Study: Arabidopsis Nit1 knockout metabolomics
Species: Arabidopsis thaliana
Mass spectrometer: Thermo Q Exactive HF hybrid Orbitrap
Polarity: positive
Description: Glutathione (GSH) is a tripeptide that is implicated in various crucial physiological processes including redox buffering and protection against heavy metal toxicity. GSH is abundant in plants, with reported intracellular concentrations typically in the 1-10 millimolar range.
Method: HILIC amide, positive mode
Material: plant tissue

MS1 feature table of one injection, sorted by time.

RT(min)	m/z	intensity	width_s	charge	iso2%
7.66	240.0845	2.0e6	4	-	-
7.66	257.1169	1.7e6	4	-	-
7.66	444.1151	1.6e6	3	-	-
7.66	218.1026	1.3e6	5	-	-
7.66	80.2772	1.3e6	4	-	-
7.66	101.0599	9.8e5	5	-	-
7.66	218.0460	9.4e5	3	-	-
7.66	390.1377	8.6e5	4	-	-
7.66	80.2787	8.3e5	4	-	-
7.66	488.1410	8.2e5	4	-	-
7.67	224.0770	1.2e6	2	-	-
7.67	66.1156	1.2e6	2	-	-
7.67	100.0758	5.8e6	1	-	-
7.67	74.0965	4.5e6	3	-	-
7.67	175.1405	4.0e6	2	-	-
7.67	219.0266	2.9e6	3	-	-
7.67	145.0497	1.9e6	5	-	-
7.67	68.1299	1.1e6	2	-	-
7.67	163.0603	1.1e6	6	-	-
7.67	199.1009	7.7e5	4	-	-
7.68	154.1557	2.0e6	3	-	-
7.68	278.0639	1.6e6	2	-	-
7.69	263.0741	5.5e6	4	-	-
7.69	187.0369	2.6e6	3	-	-
7.69	124.0394	2.6e6	1	-	-
7.69	225.0849	1.8e6	2	-	-
7.69	119.0897	1.6e6	3	-	-
7.69	113.1075	9.9e5	19	-	-
7.69	512.2068	7.9e5	3	-	-
7.69	100.0758	6.7e6	2	1	-
7.69	227.1393	5.6e6	4	1	-
7.69	337.0900	5.6e6	4	1	-
7.69	491.1643	4.0e6	2	1	-
7.69	131.1293	3.0e6	6	-	-
7.69	302.1350	2.3e6	3	1	-
7.69	113.0000	1.4e6	3	-	-
7.69	209.0189	1.2e6	3	-	-
7.69	263.0566	1.2e6	5	-	-
7.69	69.2709	9.1e5	2	-	-
7.70	124.0395	6.0e6	2	-	-
7.70	385.1170	5.2e6	2	1	-
7.70	300.1658	5.2e6	2	1	-
7.70	74.0966	4.3e6	4	-	-
7.70	272.1343	3.5e6	2	1	-
7.70	255.1078	2.6e6	2	-	-
7.70	531.1906	1.8e6	2	1	-
7.70	430.1747	1.7e6	2	-	-
7.70	97.0286	8.3e5	6	-	-
7.70	507.1383	8.2e5	2	-	-
7.71	249.0375	6.4e6	3	1	8
7.71	423.0728	4.3e6	2	1	9
7.71	228.1081	4.1e6	3	-	-
7.71	175.1080	3.8e6	2	1	-
7.71	261.1161	2.3e6	2	-	-
7.71	217.0895	1.8e6	2	-	-
7.71	102.1279	1.1e6	48	-	-
7.71	305.1423	9.4e5	2	-	-
7.71	210.0975	9.3e5	3	-	-
7.71	279.0481	9.2e5	2	-	-
7.71	255.1455	8.7e5	2	-	-
7.71	143.0817	7.8e5	3	-	-
7.71	384.1156	6.0e6	3	-	-
7.71	228.1711	2.4e6	3	1	-
7.71	219.1343	1.9e6	3	1	-
7.71	352.2237	1.5e6	3	1	-
7.72	100.0759	6.9e6	7	-	-
7.72	118.0653	1.8e6	46	-	-
7.73	325.1399	4.8e6	3	1	-
7.74	333.1161	3.5e6	5	1	-
7.74	213.1238	2.6e6	6	1	-
7.74	154.0977	2.5e6	3	1	-
7.74	349.0903	1.6e6	6	1	-
7.74	328.1606	1.6e6	5	1	-
7.74	206.1026	1.4e6	4	-	-
7.74	341.0849	1.3e6	3	-	-
7.74	286.0329	9.7e5	2	1	-
7.74	240.2074	9.4e5	3	-	-
7.74	163.0901	8.6e5	32	-	-
7.74	227.0642	1.1e6	3	-	-
7.74	205.0824	1.0e6	2	-	-
7.74	190.1076	9.9e5	8	-	-
7.74	141.0660	8.2e5	3	-	-
7.76	205.1186	4.2e6	2	1	-
7.76	74.0966	3.7e6	6	-	-
7.76	194.1026	2.3e6	6	-	-
7.76	363.1668	1.5e6	2	1	-
7.76	203.0529	1.3e6	3	-	-
7.77	191.1215	1.0e6	16	-	-
7.77	352.1478	9.4e5	3	-	-
7.77	164.0920	8.8e5	6	-	-
7.77	185.1651	8.6e5	5	-	-
7.77	252.1081	8.4e5	5	-	-
7.77	310.0782	2.5e6	3	1	8
7.77	234.0434	1.4e6	2	-	-
7.78	240.1710	6.8e6	3	1	-
7.78	224.0768	3.5e6	3	-	-
7.78	190.1440	1.3e6	9	1	-
7.78	156.1134	7.8e5	39	-	-
7.79	132.0657	4.8e6	2	1	-
7.79	162.1127	2.6e6	2	1	-
7.79	365.0858	1.3e6	5	1	-
7.79	129.0370	1.2e6	34	-	-
7.79	114.0552	1.2e6	4	-	-
7.79	81.0449	9.9e5	3	-	-
7.79	272.1245	9.3e5	3	-	-
7.79	238.1288	8.7e5	5	-	-
7.79	400.1469	7.8e5	3	-	-
7.80	198.0376	3.5e6	2	-	-
7.80	176.0556	3.5e6	2	1	-
7.80	104.0708	3.1e6	3	1	-
7.80	214.0117	2.9e6	2	-	-
7.80	231.1707	2.8e6	3	1	-
7.80	132.0479	1.8e6	31	-	-
7.80	150.0763	1.9e6	4	-	-
7.80	287.0377	1.1e6	2	-	-
7.81	220.1183	4.3e6	2	1	-
7.81	335.1317	2.4e6	3	1	-
7.81	187.1080	2.2e6	2	-	-
7.81	351.1058	1.5e6	2	-	-
7.81	445.1572	1.5e6	2	1	-
7.82	321.1161	3.9e6	6	-	-
7.82	337.0900	2.0e6	6	1	-
7.83	428.1769	4.9e6	3	1	7
7.83	449.1063	2.6e6	4	1	6
7.83	433.1321	2.2e6	4	1	-
7.83	403.1982	1.5e6	2	1	-
7.83	129.0660	1.2e6	3	-	-
7.83	67.5229	1.4e6	3	-	-
7.83	323.1641	1.1e6	3	1	-
7.83	67.5240	9.2e5	3	-	-
7.84	295.1405	2.3e6	3	1	-
7.84	352.2236	2.2e6	3	1	-
7.84	243.1819	9.9e5	3	-	-
7.84	235.1115	8.4e5	3	-	-
7.85	261.1085	4.2e6	3	1	-
7.85	516.2308	2.2e6	3	1	-
7.85	561.2888	8.7e5	3	1	-
7.86	148.0969	2.0e6	6	-	-
7.86	538.2126	9.5e5	3	1	-
7.86	554.1864	9.2e5	3	1	-
7.86	294.1011	8.8e5	3	1	-
7.86	64.0190	8.1e5	3	-	-
7.87	432.1886	2.2e6	5	1	-
7.87	86.0602	1.7e6	3	-	-
7.87	247.0928	1.2e6	2	-	-
7.87	269.0748	8.8e5	2	-	-
7.87	175.1080	7.9e5	5	-	-
7.87	222.1162	6.5e6	3	1	8
7.87	120.0657	2.6e6	3	-	-
7.87	236.1132	1.5e6	5	1	-
7.88	169.0974	2.0e6	7	1	-
7.88	355.1141	1.8e6	2	1	-
7.88	138.0551	9.0e5	3	-	-
7.89	464.2875	6.8e6	3	1	5
7.89	219.1343	1.4e6	4	1	-
7.89	300.1083	1.2e6	3	1	-
7.89	302.1715	1.1e6	3	1	-
7.89	276.1743	8.1e5	3	-	-
7.90	150.0763	2.0e6	3	-	-
7.90	362.0865	1.3e6	3	1	-
7.90	200.1033	8.5e5	3	-	-
7.90	206.1655	7.9e5	3	-	-
7.90	100.0758	7.1e6	6	-	-
7.90	292.2024	4.7e6	3	1	-
7.90	220.1183	4.3e6	2	1	-
7.90	147.0765	2.1e6	4	-	-
7.90	247.1292	2.1e6	3	1	-
7.90	243.0480	1.3e6	2	-	-
7.90	259.0218	1.0e6	2	-	-
7.91	204.0870	5.0e6	3	1	-
7.91	249.0374	2.8e6	4	1	6
7.91	130.0501	1.8e6	14	-	-
7.91	261.1449	1.7e6	2	1	-
7.91	289.0493	1.5e6	4	1	-
7.91	193.0710	1.5e6	7	1	-
7.91	425.1770	1.1e6	3	1	-
7.91	447.1586	1.1e6	3	1	-
7.91	305.0848	1.0e6	3	-	-
7.91	329.0418	9.2e5	4	-	-
7.91	254.2229	8.5e5	3	-	-
7.91	463.1331	8.5e5	3	1	-
7.91	348.1406	8.1e5	4	1	-
7.92	230.1027	2.9e6	2	1	-
7.92	529.2222	1.8e6	3	1	-
7.92	166.0535	1.7e6	2	-	-
7.92	61.0400	1.2e6	46	-	-
7.92	406.1149	9.2e5	2	-	-
7.92	149.0269	7.8e5	2	-	-
7.93	74.0966	3.0e6	2	-	-
7.93	180.0691	2.1e6	4	1	-
7.93	144.0657	6.7e6	4	1	-
7.93	115.0867	1.0e6	4	-	-
7.94	141.0005	1.8e6	40	1	-
7.95	375.1152	1.7e6	3	1	-
7.95	605.2057	1.7e6	2	1	-
7.95	72.0445	1.1e6	3	-	-
7.96	100.0758	7.2e6	3	-	-
7.96	269.1842	3.7e6	2	-	-
7.96	136.0928	2.6e6	3	-	-
7.96	471.1173	1.4e6	4	1	-
7.96	230.1867	9.3e5	7	-	-
7.96	110.0272	9.0e5	3	-	-
7.96	254.0696	8.5e5	3	-	-
7.96	212.1033	8.0e5	3	-	-
7.96	323.1244	1.2e6	2	1	-
7.97	116.0709	4.4e6	3	-	-
7.97	258.1452	2.6e6	4	1	-
7.97	175.1192	2.6e6	3	-	-
7.97	235.1114	1.5e6	4	-	-
7.97	365.0850	1.4e6	3	-	-
7.97	515.2606	1.4e6	3	1	-
7.97	233.1132	1.3e6	5	-	-
7.97	416.1768	8.0e5	3	-	-
7.98	86.0602	2.2e6	3	-	-
7.98	206.0848	1.8e6	2	-	-
7.98	365.1825	1.5e6	3	1	-
7.98	241.0744	1.2e6	10	-	-
7.98	286.1765	1.2e6	3	-	-
7.98	261.1448	7.9e5	3	-	-
7.98	170.1178	7.8e5	32	-	-
7.98	91.0584	6.4e6	2	1	-
7.98	436.1454	5.3e6	3	1	-
7.98	332.1455	2.6e6	3	1	-
7.98	300.1293	2.4e6	4	1	-
7.98	265.0678	2.2e6	3	1	12
7.98	262.1289	1.9e6	5	-	-
7.99	337.1398	1.7e6	3	1	-
7.99	357.2137	1.1e6	3	-	-
7.99	326.1086	9.7e5	2	-	-
7.99	260.1610	8.2e5	3	-	-
8.00	397.1538	6.8e6	3	1	3
8.00	198.0876	3.3e6	3	1	9
8.00	419.1123	2.2e6	3	1	-
8.00	259.1405	1.7e6	3	-	-
8.00	125.0235	1.5e6	3	-	-
8.00	173.0560	1.3e6	7	-	-
8.00	258.0976	1.2e6	4	-	-
8.00	199.1888	1.1e6	51	-	-
8.00	305.0871	1.1e6	3	-	-
8.00	366.1697	8.5e5	3	-	-
8.00	266.1602	4.4e6	3	1	-
8.00	74.0966	2.4e6	3	-	-
8.01	391.1038	1.6e6	3	-	-
8.01	350.1450	1.4e6	4	-	-
8.02	256.0819	5.6e6	3	1	-
8.02	293.1347	5.5e6	7	1	13
8.02	129.1023	2.3e6	13	-	-
8.02	203.1029	1.7e6	4	-	-
8.02	407.0778	1.7e6	3	1	-
8.02	124.0395	1.2e6	4	-	-
8.02	136.0993	1.1e6	2	-	-
8.03	541.1825	1.1e6	3	1	-
8.03	275.1241	4.2e6	3	1	-
8.04	319.1138	8.8e5	2	-	-
8.04	314.1449	8.1e5	9	-	-
8.05	187.1556	4.1e6	3	1	-
8.05	374.1662	4.0e6	4	1	2
8.05	372.0841	2.0e6	2	-	-
8.05	365.0881	1.8e6	3	1	-
8.05	388.0580	1.3e6	2	1	-
8.05	102.0915	1.1e6	4	-	-
8.05	350.1023	1.0e6	2	1	-
8.05	377.1850	8.7e5	3	-	-
8.05	341.0961	8.3e5	2	-	-
8.06	205.1186	4.7e6	4	1	-
8.06	285.1185	2.0e6	4	1	-
8.06	123.0653	2.0e6	4	-	-
8.06	184.1811	1.6e6	3	1	-
8.06	381.0621	1.4e6	3	-	-
8.06	122.0813	9.4e5	4	-	-
8.06	360.1325	8.3e5	3	-	-
8.06	349.1148	4.3e6	3	1	-
8.06	74.0965	2.8e6	13	-	-
8.06	330.1763	1.6e6	4	-	-
8.06	215.1140	1.6e6	3	-	-
8.06	305.1459	1.5e6	3	1	-
8.07	88.0758	6.4e6	6	-	-
8.07	356.0772	4.7e6	3	1	12
8.07	263.0742	3.1e6	3	1	-
8.07	258.1187	1.9e6	4	1	-
8.07	102.0551	1.6e6	26	-	-
8.07	212.0227	1.5e6	3	-	-
8.07	114.0551	1.4e6	6	-	-
8.07	263.1243	1.0e6	4	-	-
8.07	279.1191	9.0e5	3	-	-
8.07	335.0953	9.0e5	7	1	-
8.07	279.0481	8.5e5	3	-	-
8.08	130.0500	5.6e6	4	1	-
8.08	233.0924	4.9e6	3	1	-
8.08	395.1932	3.6e6	3	1	-
8.08	266.1602	3.3e6	3	1	-
8.08	248.1132	2.0e6	3	1	-
8.08	192.0691	1.9e6	3	-	-
8.08	192.0869	1.2e6	4	-	-
8.08	174.0764	1.1e6	3	-	-
8.08	303.1378	9.8e5	3	1	12
8.08	223.0817	8.1e5	4	-	-
8.08	516.2446	8.1e5	3	-	-
8.09	280.0854	4.6e6	3	1	4
8.09	113.0000	1.4e6	4	-	-
8.09	325.1431	1.4e6	2	-	-
8.09	413.1061	1.1e6	2	1	-
8.09	302.0673	9.5e5	2	-	-
8.10	228.1710	3.3e6	3	1	-
8.10	240.2074	1.1e6	3	-	-
8.10	209.0845	1.0e6	3	1	-
8.10	393.1195	7.9e5	2	-	-
8.11	100.0758	7.1e6	3	-	-
8.11	83.0605	2.7e6	3	-	-
8.11	134.0974	2.5e6	3	-	-
8.11	429.1332	2.2e6	3	1	-
8.11	236.0590	1.1e6	6	1	-
8.11	254.0874	9.3e5	10	-	-
8.12	287.0700	4.7e6	4	1	5
8.12	404.1768	3.6e6	3	1	-
8.12	303.1666	1.0e6	3	-	-
8.12	189.1236	4.0e6	4	1	-
8.12	426.1182	1.4e6	4	1	-
8.12	200.1760	1.2e6	3	-	-
8.13	112.0758	3.1e6	3	1	-
8.13	112.0871	3.0e6	5	1	-
8.13	416.1769	2.3e6	3	1	-
8.13	230.1979	1.8e6	3	-	-
8.13	197.0899	1.8e6	4	-	-
8.13	349.2085	1.0e6	3	-	-
8.13	235.0928	1.0e6	4	-	-
8.13	330.1398	9.2e5	9	-	-
8.14	435.0905	3.5e6	3	1	4
8.14	419.1167	2.7e6	3	1	-
8.14	84.0445	2.6e6	35	-	-
8.14	217.1186	2.3e6	4	1	-
8.14	319.1005	2.2e6	3	1	-
8.14	70.0653	2.2e6	4	-	-
8.14	335.0744	2.1e6	3	1	-
8.14	176.1037	1.7e6	9	-	-
8.14	356.1193	1.6e6	5	1	24
8.14	213.0639	1.3e6	4	-	-
8.14	516.1929	1.3e6	3	1	-
8.14	414.1614	1.3e6	4	1	-
8.14	357.2138	1.2e6	4	1	-
8.14	252.1268	1.0e6	5	-	-
8.14	345.0159	9.8e5	10	-	-
8.14	150.0762	9.6e5	5	-	-
8.14	506.1877	8.4e5	2	-	-
8.14	278.1061	8.1e5	3	-	-
8.15	164.0708	2.7e6	2	-	-
8.15	249.1084	2.3e6	8	1	-
8.15	222.0798	1.8e6	3	-	-
8.15	162.0950	1.7e6	3	-	-
8.15	419.1450	1.6e6	2	1	-
8.15	329.1347	1.2e6	2	-	-
8.15	494.1877	1.0e6	3	-	-
8.15	446.1301	8.6e5	2	-	-
8.15	315.1223	8.1e5	5	-	-
8.15	187.1080	4.4e6	4	1	-
8.15	177.0872	3.3e6	4	1	-
8.15	275.0167	1.8e6	5	-	-
8.15	306.0490	1.3e6	3	-	-
8.15	248.0322	8.2e5	3	-	-
8.16	259.0929	1.1e6	4	-	-
8.17	203.1141	5.4e6	4	1	-
8.17	173.0924	5.4e6	3	1	-
8.18	219.0978	6.1e6	5	1	-
8.18	184.0723	2.4e6	4	1	4
8.18	229.0323	1.5e6	2	-	-
8.18	245.0060	1.3e6	2	-	-
8.18	229.1299	8.2e5	3	-	-
8.18	220.0642	7.9e5	4	-	-
8.19	286.0926	3.3e6	6	1	-
8.19	222.0981	1.8e6	5	-	-
8.19	259.0429	1.7e6	6	-	-
8.19	319.0963	1.5e6	2	-	-
8.19	277.1035	1.3e6	2	-	-
8.19	252.1081	1.3e6	5	1	-
8.19	241.0822	9.7e5	4	-	-
8.19	365.1058	9.3e5	3	-	-
8.19	349.1723	9.0e5	5	-	-
8.20	100.0758	7.0e6	7	-	-
8.21	247.1292	2.7e6	3	1	-
8.21	116.0708	5.8e6	3	1	-
8.21	124.0394	4.6e6	1	-	-
8.21	261.1085	1.5e6	3	1	-
8.21	71.0493	1.0e6	3	-	-
8.23	116.0708	6.2e6	23	1	-
8.23	125.0428	2.5e6	1	-	-
8.23	502.2628	2.3e6	3	1	-
8.23	287.1352	9.9e5	4	-	-
8.23	212.0227	8.5e5	2	-	-
8.23	100.0758	6.9e6	2	-	-
8.23	161.0922	3.1e6	4	1	-
8.23	346.0553	1.1e6	3	-	-
8.23	352.0658	9.2e5	5	-	-
8.23	336.0922	7.7e5	4	-	-
8.25	125.0428	5.5e6	4	1	-
8.25	64.0190	4.1e6	4	-	-
8.25	64.0201	2.6e6	4	-	-
8.25	74.0965	2.4e6	8	-	-
8.25	73.0289	1.4e6	4	-	-
8.25	194.1542	1.2e6	51	-	-
8.27	170.1654	3.3e6	4	1	-
